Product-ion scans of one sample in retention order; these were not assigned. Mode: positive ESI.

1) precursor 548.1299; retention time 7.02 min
(546.481 999)  (545.414 396)  (529.626 244)  (521.473 272)  (491.281 272)  (490.271 603)  (478.273 355)  (477.302 341)  (476.302 428)  (444.297 267)  (436.093 281)  (420.252 313)  (418.258 612)  (416.227 286)  (380.166 424)  (362.229 359)  (357.193 364)  (346.233 359)  (308.146 598)  (287.140 239)  (205.109 244)  (160.077 262)

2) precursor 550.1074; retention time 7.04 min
(548.317 999)  (547.492 211)  (547.421 216)  (547.386 196)  (547.348 157)  (490.272 418)  (479.272 305)  (478.271 214)  (454.158 162)  (422.278 159)  (419.257 225)  (418.253 393)  (395.885 191)  (368.905 151)  (346.239 208)  (322.162 205)  (308.146 194)  (260.102 154)  (223.011 162)  (186.998 205)  (138.057 151)  (124.952 171)

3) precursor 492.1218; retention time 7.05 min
(490.293 515)  (485.220 494)  (483.801 526)  (477.327 494)  (469.183 484)  (451.186 505)  (449.729 620)  (427.323 557)  (421.276 484)  (420.272 810)  (398.173 484)  (385.684 515)  (382.291 515)  (348.189 526)  (347.169 505)  (318.110 484)  (307.203 473)  (306.217 999)  (288.931 589)  (265.042 515)  (179.073 494)  (137.069 641)

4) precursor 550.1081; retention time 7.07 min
(548.326 793)  (547.450 163)  (521.237 170)  (515.327 189)  (511.195 163)  (491.281 297)  (490.276 715)  (479.283 245)  (478.274 696)  (473.210 183)  (419.254 300)  (418.258 999)  (415.878 157)  (406.258 454)  (361.826 167)  (347.235 229)  (346.237 457)  (338.278 163)  (323.132 170)  (309.184 173)  (209.193 153)  (162.029 160)

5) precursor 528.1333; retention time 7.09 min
(526.321 45)  (525.279 40)  (512.360 32)  (512.330 36)  (507.497 106)  (489.733 35)  (486.315 43)  (469.296 359)  (468.296 999)  (439.203 35)  (382.136 33)  (378.283 59)  (321.049 38)  (306.248 36)  (278.244 33)  (264.270 41)  (260.113 68)  (239.249 33)  (227.207 33)  (210.192 32)  (209.191 77)  (183.122 32)

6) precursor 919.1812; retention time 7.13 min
(917.484 986)  (916.518 808)  (915.435 643)  (910.185 643)  (789.982 753)  (780.104 589)  (716.209 726)  (702.344 589)  (693.344 712)  (638.268 616)  (551.351 794)  (510.907 643)  (396.119 602)  (374.205 602)  (355.157 643)  (279.167 780)  (273.115 643)  (261.179 589)  (255.050 999)  (238.976 794)  (215.109 657)  (148.089 589)

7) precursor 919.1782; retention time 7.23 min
(917.516 926)  (915.580 735)  (844.254 676)  (824.131 632)  (786.483 647)  (752.387 647)  (733.403 882)  (730.856 705)  (607.242 852)  (590.287 808)  (585.327 705)  (542.203 647)  (540.319 779)  (469.153 705)  (448.107 720)  (405.763 779)  (401.213 647)  (393.257 735)  (365.105 999)  (318.214 867)  (315.077 926)  (136.005 632)

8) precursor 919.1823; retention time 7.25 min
(915.004 690)  (871.440 720)  (816.410 764)  (757.150 749)  (748.371 631)  (744.336 911)  (743.321 631)  (677.975 999)  (580.926 720)  (580.715 676)  (562.493 631)  (538.804 690)  (524.178 778)  (479.253 646)  (353.203 837)  (337.247 734)  (308.035 646)  (301.116 808)  (198.971 646)  (190.134 734)  (179.105 734)  (167.069 676)

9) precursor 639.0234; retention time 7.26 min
(637.192 463)  (636.473 620)  (635.035 490)  (578.247 527)  (577.285 453)  (565.228 675)  (552.226 536)  (551.198 472)  (539.219 601)  (538.218 999)  (537.164 472)  (521.233 684)  (494.187 490)  (422.131 481)  (375.675 472)  (359.137 518)  (332.921 555)  (288.924 721)  (275.168 444)  (253.131 435)  (187.121 509)  (133.087 472)

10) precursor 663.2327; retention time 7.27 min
(661.372 447)  (652.281 500)  (647.705 437)  (596.244 520)  (593.114 478)  (580.810 489)  (574.229 458)  (543.200 468)  (532.226 468)  (521.219 676)  (453.172 458)  (402.849 510)  (399.175 447)  (387.237 999)  (384.248 510)  (318.882 458)  (263.138 500)  (243.945 510)  (149.139 541)  (149.091 531)  (138.097 427)  (136.042 500)

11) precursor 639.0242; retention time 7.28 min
(637.395 654)  (567.268 493)  (557.681 352)  (551.233 394)  (539.225 718)  (538.216 999)  (521.216 380)  (505.221 401)  (503.314 359)  (503.208 527)  (494.180 373)  (493.185 781)  (480.203 781)  (479.205 457)  (363.930 359)  (317.121 387)  (298.077 457)  (295.191 436)  (243.944 373)  (220.081 352)  (213.140 373)  (144.084 380)

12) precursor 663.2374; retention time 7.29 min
(661.351 774)  (661.217 749)  (619.257 574)  (578.335 862)  (558.231 562)  (543.203 649)  (537.213 599)  (534.273 612)  (521.233 649)  (477.752 574)  (460.836 637)  (459.146 549)  (389.021 537)  (387.229 999)  (378.263 599)  (369.241 549)  (353.299 562)  (305.113 624)  (275.069 549)  (239.187 562)  (205.177 762)  (105.072 724)

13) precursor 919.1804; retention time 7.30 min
(917.497 758)  (903.489 594)  (806.751 645)  (790.006 746)  (706.457 658)  (653.184 708)  (563.259 658)  (483.196 645)  (458.780 683)  (439.152 632)  (433.180 809)  (410.175 670)  (398.236 594)  (394.271 999)  (394.192 645)  (393.278 822)  (387.178 607)  (325.130 632)  (285.234 607)  (243.941 594)  (239.190 910)  (95.011 569)

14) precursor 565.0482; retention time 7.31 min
(563.426 999)  (563.298 453)  (562.821 453)  (562.341 632)  (546.474 566)  (537.250 669)  (512.766 603)  (496.662 471)  (494.267 453)  (493.259 914)  (478.232 490)  (410.139 622)  (397.157 443)  (367.664 528)  (303.738 462)  (279.287 509)  (247.238 471)  (233.127 509)  (226.952 990)  (224.126 764)  (143.085 443)  (107.084 453)

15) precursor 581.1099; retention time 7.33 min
(579.220 999)  (553.280 462)  (550.824 221)  (538.263 262)  (537.243 541)  (519.231 212)  (505.198 208)  (504.894 208)  (494.270 633)  (493.262 279)  (465.225 358)  (421.240 412)  (420.392 204)  (405.210 200)  (379.391 262)  (341.193 204)  (239.158 225)  (235.103 233)  (225.228 204)  (225.016 208)  (151.152 246)  (140.156 212)

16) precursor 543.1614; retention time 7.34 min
(541.319 999)  (524.480 533)  (519.023 590)  (499.769 590)  (491.290 602)  (486.204 500)  (475.977 533)  (466.201 477)  (459.203 556)  (444.248 590)  (440.218 556)  (430.093 545)  (419.083 533)  (350.951 579)  (324.074 477)  (285.239 670)  (273.073 556)  (222.053 477)  (189.128 500)  (181.124 500)  (162.045 545)  (109.067 545)

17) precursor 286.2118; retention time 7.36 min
(284.331 999)  (269.226 474)  (252.716 687)  (238.754 462)  (226.952 500)  (225.180 524)  (211.106 462)  (199.069 437)  (198.999 487)  (161.184 587)  (105.066 600)  (99.117 500)  (99.051 512)

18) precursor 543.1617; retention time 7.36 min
(540.224 676)  (517.261 735)  (514.201 720)  (503.258 676)  (480.481 705)  (476.954 823)  (412.202 735)  (395.308 603)  (348.937 720)  (324.292 588)  (313.271 588)  (295.096 661)  (292.027 735)  (285.238 808)  (285.174 779)  (259.077 764)  (247.060 632)  (217.081 603)  (187.108 603)  (168.073 735)  (145.106 588)  (125.142 999)

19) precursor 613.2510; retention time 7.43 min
(610.422 876)  (610.190 707)  (598.327 876)  (572.729 768)  (565.276 907)  (554.067 661)  (517.312 799)  (515.272 753)  (508.824 861)  (491.736 753)  (490.096 722)  (484.333 830)  (415.080 722)  (412.870 645)  (333.228 999)  (331.134 692)  (316.733 784)  (294.676 722)  (290.262 645)  (288.918 784)  (221.090 768)  (183.080 907)

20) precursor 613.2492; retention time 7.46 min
(611.382 611)  (611.227 322)  (610.756 375)  (609.773 309)  (609.377 421)  (571.452 394)  (564.270 322)  (546.489 414)  (544.186 355)  (489.273 322)  (481.423 999)  (450.226 322)  (437.231 348)  (424.188 322)  (385.655 309)  (373.178 316)  (350.908 335)  (322.272 348)  (303.043 322)  (224.173 316)  (223.125 316)  (213.171 322)

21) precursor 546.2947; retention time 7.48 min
(543.262 578)  (540.071 482)  (523.278 754)  (504.390 394)  (496.280 368)  (463.206 543)  (461.227 754)  (451.240 675)  (449.234 596)  (449.194 999)  (426.322 465)  (409.090 482)  (361.159 517)  (338.706 482)  (330.233 377)  (293.203 377)  (264.167 438)  (260.235 368)  (221.262 430)  (218.100 386)  (157.135 535)  (145.054 447)

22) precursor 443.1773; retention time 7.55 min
(441.323 888)  (441.275 999)  (433.826 577)  (424.306 522)  (401.240 533)  (384.289 510)  (380.868 566)  (380.142 522)  (368.682 510)  (343.688 688)  (337.207 622)  (333.148 733)  (329.255 522)  (288.922 555)  (287.129 633)  (224.114 633)  (209.197 566)  (204.948 611)  (184.951 510)  (140.003 566)  (134.977 599)  (128.074 622)

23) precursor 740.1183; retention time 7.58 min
(737.380 187)  (737.236 151)  (724.616 135)  (703.504 195)  (639.323 138)  (630.158 146)  (619.294 364)  (594.323 151)  (593.309 999)  (573.244 343)  (565.271 143)  (547.265 177)  (546.257 257)  (519.266 198)  (513.401 140)  (383.147 138)  (369.326 208)  (326.217 143)  (262.923 148)  (243.158 130)  (117.052 130)  (72.981 169)

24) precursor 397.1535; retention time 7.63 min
(395.397 425)  (395.325 510)  (394.218 999)  (376.762 510)  (376.673 468)  (376.144 404)  (329.201 393)  (329.096 489)  (318.681 478)  (299.162 393)  (287.128 414)  (285.166 393)  (258.195 606)  (238.829 425)  (215.957 606)  (209.068 510)  (177.034 446)  (152.973 489)  (142.087 617)  (133.088 489)  (131.000 531)  (112.990 489)

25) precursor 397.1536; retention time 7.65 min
(394.275 749)  (383.774 796)  (378.258 968)  (376.781 718)  (352.285 749)  (329.200 687)  (314.676 687)  (313.170 718)  (304.671 733)  (301.200 702)  (266.089 780)  (264.135 796)  (258.905 702)  (257.230 999)  (224.230 702)  (206.924 718)  (186.926 749)  (169.092 765)  (163.152 702)  (145.104 796)  (119.017 687)  (105.070 733)

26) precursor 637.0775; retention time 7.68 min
(635.499 217)  (635.271 161)  (634.418 192)  (634.354 195)  (634.231 211)  (633.476 170)  (614.293 164)  (596.256 164)  (575.308 161)  (564.270 170)  (563.266 580)  (562.249 356)  (561.250 999)  (547.269 315)  (506.257 161)  (500.251 211)  (489.230 167)  (487.224 167)  (463.236 192)  (382.185 167)  (209.042 195)  (158.967 176)

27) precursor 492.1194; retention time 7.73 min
(490.361 261)  (489.375 318)  (489.344 312)  (489.298 375)  (471.336 280)  (433.276 681)  (432.270 999)  (401.295 324)  (398.275 255)  (397.160 261)  (395.179 274)  (369.156 261)  (366.134 280)  (302.244 305)  (286.175 286)  (285.174 414)  (267.161 356)  (259.094 267)  (222.077 274)  (136.036 255)  (123.134 363)  (51.936 280)

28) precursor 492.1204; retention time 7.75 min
(490.282 255)  (489.397 369)  (489.304 421)  (488.591 276)  (464.882 255)  (461.224 286)  (432.274 999)  (431.309 276)  (425.134 276)  (416.290 255)  (411.182 349)  (402.196 296)  (303.189 276)  (302.244 276)  (288.927 265)  (247.067 265)  (239.242 291)  (187.090 271)  (180.074 255)  (163.157 281)  (160.050 307)  (131.004 271)

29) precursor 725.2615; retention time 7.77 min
(723.482 642)  (722.506 484)  (721.466 468)  (711.583 404)  (710.597 864)  (705.404 468)  (680.246 404)  (584.298 373)  (548.540 698)  (548.274 412)  (515.286 381)  (497.309 975)  (469.271 785)  (412.118 555)  (393.767 420)  (362.066 373)  (357.191 396)  (341.278 420)  (299.200 468)  (208.203 999)  (188.073 373)  (101.024 389)

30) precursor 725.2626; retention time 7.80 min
(721.417 526)  (711.702 599)  (711.612 652)  (710.580 578)  (691.420 557)  (689.386 578)  (661.346 526)  (608.303 568)  (549.549 662)  (548.535 810)  (531.535 852)  (498.305 715)  (497.306 894)  (469.277 536)  (437.105 557)  (409.073 589)  (332.279 536)  (288.921 988)  (255.054 736)  (226.944 662)  (158.963 652)  (155.091 999)

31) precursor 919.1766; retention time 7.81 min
(916.481 936)  (873.586 761)  (789.375 872)  (721.371 761)  (720.500 856)  (715.349 714)  (703.290 745)  (664.271 809)  (628.753 745)  (603.669 698)  (401.158 888)  (369.209 745)  (339.215 777)  (332.083 714)  (321.957 825)  (288.911 793)  (281.133 793)  (264.969 999)  (262.155 714)  (241.064 729)  (215.986 809)  (161.099 841)

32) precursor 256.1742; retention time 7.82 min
(254.216 832)  (237.901 616)  (236.026 633)  (232.921 916)  (226.275 599)  (223.872 749)  (214.095 649)  (213.118 832)  (213.002 732)  (177.135 799)  (173.971 716)  (173.082 749)  (149.137 799)  (135.115 582)  (124.118 699)  (109.098 699)  (87.123 999)

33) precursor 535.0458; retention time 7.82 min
(533.330 281)  (533.243 300)  (532.403 294)  (527.039 344)  (518.499 537)  (510.243 281)  (507.234 999)  (492.228 381)  (477.225 325)  (476.218 456)  (465.250 294)  (464.239 275)  (463.252 587)  (457.755 275)  (447.228 275)  (435.262 337)  (400.258 287)  (348.139 269)  (280.263 400)  (263.252 325)  (245.125 294)  (146.103 318)

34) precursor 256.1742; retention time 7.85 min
(254.184 637)  (253.163 654)  (240.283 706)  (214.923 672)  (210.188 603)  (210.052 999)  (198.912 603)  (195.091 620)  (192.181 637)  (170.017 724)  (161.001 758)  (158.155 620)  (141.128 741)  (130.131 931)  (116.121 879)  (56.931 792)

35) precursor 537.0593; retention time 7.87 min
(535.238 999)  (534.328 161)  (521.339 148)  (519.487 155)  (518.491 259)  (509.248 315)  (499.307 155)  (492.257 148)  (457.258 145)  (436.240 148)  (407.221 265)  (407.178 177)  (396.224 151)  (373.243 177)  (333.198 145)  (280.253 142)  (262.254 142)  (222.089 170)  (221.046 151)  (194.936 155)  (146.048 167)  (136.933 148)

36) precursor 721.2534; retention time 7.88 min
(718.232 450)  (650.445 509)  (617.670 450)  (603.845 470)  (558.404 450)  (553.332 490)  (543.424 480)  (513.228 558)  (498.320 441)  (497.297 999)  (473.216 441)  (469.270 931)  (457.326 460)  (456.717 450)  (322.128 490)  (310.941 588)  (189.125 509)  (175.154 470)  (164.114 460)  (140.076 500)  (133.060 529)  (97.030 450)

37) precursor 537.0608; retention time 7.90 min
(535.323 210)  (535.237 999)  (533.814 193)  (518.487 200)  (510.263 596)  (509.248 691)  (481.266 238)  (463.246 235)  (450.197 252)  (437.231 330)  (435.215 270)  (417.286 249)  (408.233 182)  (334.850 210)  (327.203 165)  (285.242 526)  (262.260 175)  (194.176 193)  (163.180 161)  (150.072 165)  (133.092 175)  (123.081 165)

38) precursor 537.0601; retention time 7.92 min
(535.346 423)  (535.280 318)  (535.228 988)  (534.423 388)  (523.471 417)  (519.493 406)  (518.492 400)  (509.256 670)  (467.503 318)  (465.221 459)  (435.215 353)  (421.312 312)  (360.898 294)  (322.250 300)  (319.107 323)  (316.202 329)  (313.280 999)  (285.249 329)  (263.181 347)  (262.253 929)  (143.114 300)  (135.051 400)

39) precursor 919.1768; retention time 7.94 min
(917.661 461)  (917.501 999)  (917.472 461)  (917.457 757)  (916.639 437)  (916.562 414)  (855.285 437)  (750.345 796)  (678.385 414)  (663.333 546)  (647.276 398)  (637.291 390)  (525.214 422)  (453.941 398)  (391.178 406)  (311.274 398)  (233.146 437)  (226.950 523)  (209.085 414)  (197.132 406)  (179.079 429)  (158.967 484)

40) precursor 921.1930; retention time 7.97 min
(919.487 761)  (918.515 952)  (887.514 666)  (831.400 678)  (793.402 999)  (767.366 726)  (543.197 583)  (512.842 571)  (457.233 713)  (455.142 535)  (430.276 619)  (411.259 523)  (393.255 630)  (383.396 535)  (379.196 571)  (313.272 630)  (291.193 713)  (254.054 547)  (185.046 642)  (173.046 607)  (119.082 571)  (99.083 523)

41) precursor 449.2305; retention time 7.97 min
(447.717 600)  (446.375 600)  (442.230 753)  (404.791 600)  (389.295 815)  (384.121 538)  (383.161 538)  (365.160 661)  (360.324 538)  (345.327 569)  (330.726 584)  (290.148 553)  (285.243 677)  (248.114 661)  (242.931 845)  (241.129 630)  (226.956 600)  (204.891 584)  (171.111 677)  (132.991 645)  (106.070 615)  (105.073 999)

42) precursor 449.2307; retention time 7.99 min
(443.733 504)  (442.228 454)  (433.376 444)  (429.257 494)  (422.276 474)  (419.341 464)  (415.316 464)  (345.342 454)  (335.115 514)  (334.223 464)  (325.200 545)  (315.159 444)  (289.182 494)  (251.182 494)  (229.044 504)  (161.129 454)  (159.029 545)  (111.119 474)  (105.071 999)  (103.054 595)  (83.019 434)  (59.039 484)

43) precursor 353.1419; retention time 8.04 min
(351.254 999)  (350.270 433)  (332.304 546)  (332.218 453)  (331.754 443)  (330.280 587)  (318.024 618)  (315.180 433)  (312.730 463)  (301.234 566)  (293.135 433)  (286.939 433)  (284.920 474)  (265.060 422)  (223.107 536)  (220.935 597)  (195.122 474)  (181.101 484)  (149.135 422)  (145.106 515)  (113.965 453)  (99.056 587)

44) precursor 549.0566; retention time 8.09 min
(547.491 999)  (546.485 635)  (546.402 830)  (546.354 466)  (545.398 558)  (539.360 238)  (534.233 247)  (526.995 218)  (521.258 567)  (520.218 359)  (505.262 276)  (489.402 238)  (488.104 252)  (476.227 422)  (473.980 301)  (463.215 359)  (454.124 325)  (343.219 233)  (288.936 228)  (253.170 223)  (242.138 238)  (161.100 238)

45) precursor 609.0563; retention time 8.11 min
(607.494 914)  (607.405 669)  (606.870 764)  (606.549 519)  (606.375 829)  (605.415 632)  (592.274 556)  (591.263 999)  (559.232 848)  (550.251 802)  (549.263 820)  (531.243 726)  (521.244 990)  (491.248 509)  (476.221 641)  (475.250 886)  (475.210 613)  (353.277 519)  (351.277 490)  (243.105 490)  (227.149 500)  (120.059 613)

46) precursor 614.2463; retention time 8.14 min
(612.414 131)  (612.321 133)  (612.278 225)  (611.276 999)  (610.271 327)  (598.270 84)  (561.243 97)  (559.285 83)  (552.266 133)  (551.453 78)  (547.790 96)  (534.711 108)  (534.257 92)  (533.255 102)  (517.252 146)  (505.247 126)  (487.238 87)  (477.291 79)  (462.245 89)  (369.330 152)  (314.279 78)  (215.978 83)

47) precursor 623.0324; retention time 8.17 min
(621.365 666)  (620.573 559)  (620.500 785)  (619.424 583)  (606.256 630)  (605.246 856)  (563.230 630)  (554.983 595)  (549.234 713)  (535.228 535)  (531.250 618)  (519.232 559)  (503.242 642)  (499.652 559)  (491.224 535)  (489.187 999)  (450.696 761)  (377.172 595)  (285.311 618)  (233.116 547)  (227.163 666)  (209.978 654)

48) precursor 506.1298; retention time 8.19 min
(503.839 96)  (503.324 86)  (498.899 72)  (494.849 81)  (471.336 83)  (459.530 72)  (457.003 84)  (449.817 78)  (447.368 88)  (447.287 244)  (446.284 999)  (443.730 81)  (405.284 76)  (400.885 76)  (375.111 72)  (349.203 72)  (310.271 92)  (278.245 68)  (264.267 151)  (214.064 81)  (209.186 70)  (181.077 76)

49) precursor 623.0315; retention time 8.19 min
(620.424 467)  (605.229 668)  (589.265 415)  (565.238 383)  (564.242 577)  (550.229 305)  (549.213 422)  (548.235 402)  (547.233 337)  (545.218 305)  (537.240 474)  (536.242 331)  (492.211 350)  (491.204 999)  (475.233 311)  (474.219 318)  (430.512 318)  (394.926 409)  (323.907 357)  (284.301 337)  (280.117 298)  (96.089 370)

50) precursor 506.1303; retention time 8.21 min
(503.823 102)  (503.317 252)  (501.793 64)  (461.203 51)  (452.873 56)  (448.287 88)  (447.290 161)  (446.286 999)  (424.307 66)  (419.254 83)  (396.228 53)  (382.041 56)  (359.172 56)  (346.240 83)  (329.215 58)  (294.916 56)  (264.271 95)  (257.061 54)  (251.044 51)  (216.127 54)  (151.072 52)  (150.050 57)

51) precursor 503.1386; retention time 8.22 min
(501.530 61)  (501.429 86)  (501.374 146)  (501.331 102)  (478.932 60)  (478.744 60)  (447.289 307)  (446.375 64)  (446.288 999)  (431.226 68)  (419.258 92)  (418.259 98)  (390.250 84)  (344.322 64)  (328.226 69)  (310.096 61)  (283.277 64)  (254.143 84)  (231.085 73)  (230.958 78)  (173.140 78)  (171.059 61)

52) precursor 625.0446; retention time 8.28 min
(623.391 105)  (623.248 999)  (566.269 182)  (566.239 105)  (565.244 105)  (563.249 108)  (548.246 162)  (539.264 132)  (538.256 293)  (523.240 117)  (522.258 118)  (521.253 238)  (494.257 133)  (493.257 154)  (492.213 117)  (477.181 103)  (467.235 114)  (466.231 149)  (465.219 180)  (452.218 145)  (451.216 198)  (323.253 168)

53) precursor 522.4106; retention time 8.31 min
(522.408 657)  (520.209 582)  (507.502 986)  (506.487 720)  (476.487 582)  (459.227 569)  (434.211 569)  (372.248 708)  (371.742 569)  (371.249 859)  (321.212 809)  (293.053 543)  (273.331 543)  (270.323 543)  (265.277 683)  (264.268 999)  (263.110 632)  (261.161 543)  (253.985 543)  (195.000 543)  (157.076 619)  (148.080 556)

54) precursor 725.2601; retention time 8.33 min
(723.506 206)  (722.953 378)  (722.388 197)  (721.474 304)  (717.381 226)  (694.453 214)  (659.849 218)  (595.292 206)  (582.502 267)  (560.750 214)  (539.425 222)  (539.087 197)  (498.316 370)  (497.310 970)  (469.275 999)  (437.165 197)  (313.272 193)  (264.268 197)  (200.945 230)  (185.149 226)  (145.049 226)  (105.068 197)

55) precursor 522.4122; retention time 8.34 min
(507.506 396)  (506.488 999)  (469.355 486)  (440.036 477)  (404.783 396)  (402.189 468)  (380.751 486)  (371.746 369)  (371.244 450)  (304.153 396)  (279.285 504)  (274.167 522)  (265.252 396)  (264.297 576)  (264.263 459)  (262.259 369)  (250.253 639)  (242.283 396)  (236.213 369)  (209.183 468)  (209.065 360)  (109.103 378)

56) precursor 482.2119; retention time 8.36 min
(480.422 370)  (479.374 259)  (463.309 245)  (462.363 682)  (461.361 552)  (445.346 418)  (444.352 855)  (444.300 250)  (443.353 999)  (441.293 278)  (425.342 557)  (424.313 312)  (401.340 504)  (361.658 250)  (346.238 264)  (319.271 240)  (313.269 245)  (255.105 255)  (172.112 259)  (171.117 259)  (145.104 278)  (109.107 230)

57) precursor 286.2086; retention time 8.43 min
(284.293 999)  (282.283 339)  (268.300 417)  (268.265 443)  (247.121 426)  (246.083 321)  (244.229 347)  (229.964 365)  (220.933 400)  (217.163 365)  (211.202 374)  (187.150 313)  (179.799 408)  (158.962 356)  (119.084 321)  (106.085 330)  (100.074 374)

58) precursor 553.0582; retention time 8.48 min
(551.450 783)  (551.371 729)  (551.264 621)  (550.252 999)  (548.762 662)  (536.302 796)  (533.258 608)  (483.202 662)  (469.926 648)  (463.206 716)  (449.369 891)  (448.357 783)  (435.250 608)  (434.200 621)  (419.184 662)  (390.298 675)  (374.261 675)  (364.301 972)  (350.187 850)  (299.198 716)  (284.307 662)  (265.279 796)

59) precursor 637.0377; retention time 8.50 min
(635.486 238)  (635.452 261)  (635.358 287)  (633.450 232)  (606.380 209)  (598.273 209)  (565.283 206)  (537.245 349)  (536.241 999)  (504.206 206)  (503.211 219)  (502.235 212)  (501.222 248)  (492.254 281)  (492.207 245)  (491.209 872)  (478.229 248)  (477.225 470)  (430.914 330)  (362.936 349)  (351.227 209)  (341.100 206)

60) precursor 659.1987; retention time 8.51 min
(657.510 475)  (657.261 494)  (656.319 524)  (638.607 485)  (623.291 455)  (603.312 445)  (582.491 445)  (576.770 396)  (574.297 415)  (569.205 485)  (513.264 485)  (314.289 455)  (306.290 534)  (299.209 494)  (275.208 396)  (274.215 386)  (252.210 445)  (251.061 445)  (226.957 445)  (216.975 999)  (213.006 455)  (105.067 415)

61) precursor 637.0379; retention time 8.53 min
(634.433 184)  (622.322 166)  (606.876 205)  (594.293 158)  (563.226 225)  (538.254 153)  (537.247 634)  (536.243 750)  (524.246 176)  (519.244 158)  (509.937 153)  (503.248 155)  (501.234 318)  (492.248 256)  (492.210 541)  (491.211 999)  (478.241 176)  (430.917 161)  (370.927 158)  (285.860 207)  (226.949 264)  (158.967 205)

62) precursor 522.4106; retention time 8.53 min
(520.816 626)  (520.235 481)  (519.382 481)  (498.471 578)  (489.301 505)  (482.141 566)  (430.184 469)  (428.687 554)  (395.233 481)  (385.263 554)  (373.188 638)  (300.290 542)  (288.923 650)  (270.312 710)  (264.268 999)  (252.257 481)  (242.247 758)  (146.020 578)  (143.022 590)  (137.071 554)  (120.093 602)  (91.926 481)

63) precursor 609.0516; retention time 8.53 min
(607.397 773)  (607.256 999)  (606.904 588)  (606.386 480)  (606.339 470)  (606.238 490)  (593.258 500)  (581.279 558)  (550.252 558)  (548.310 470)  (532.259 470)  (499.204 607)  (488.220 832)  (486.233 636)  (476.214 813)  (475.226 450)  (475.196 470)  (341.203 450)  (288.923 539)  (281.162 803)  (238.948 490)  (137.064 450)

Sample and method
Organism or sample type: Cyanobacteria
Instrument: maXis
Preparation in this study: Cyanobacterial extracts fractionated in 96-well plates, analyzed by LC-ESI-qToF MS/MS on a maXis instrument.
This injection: method: LC-ESI-qToF MS/MS, maXis
Study: Cyanobacteria
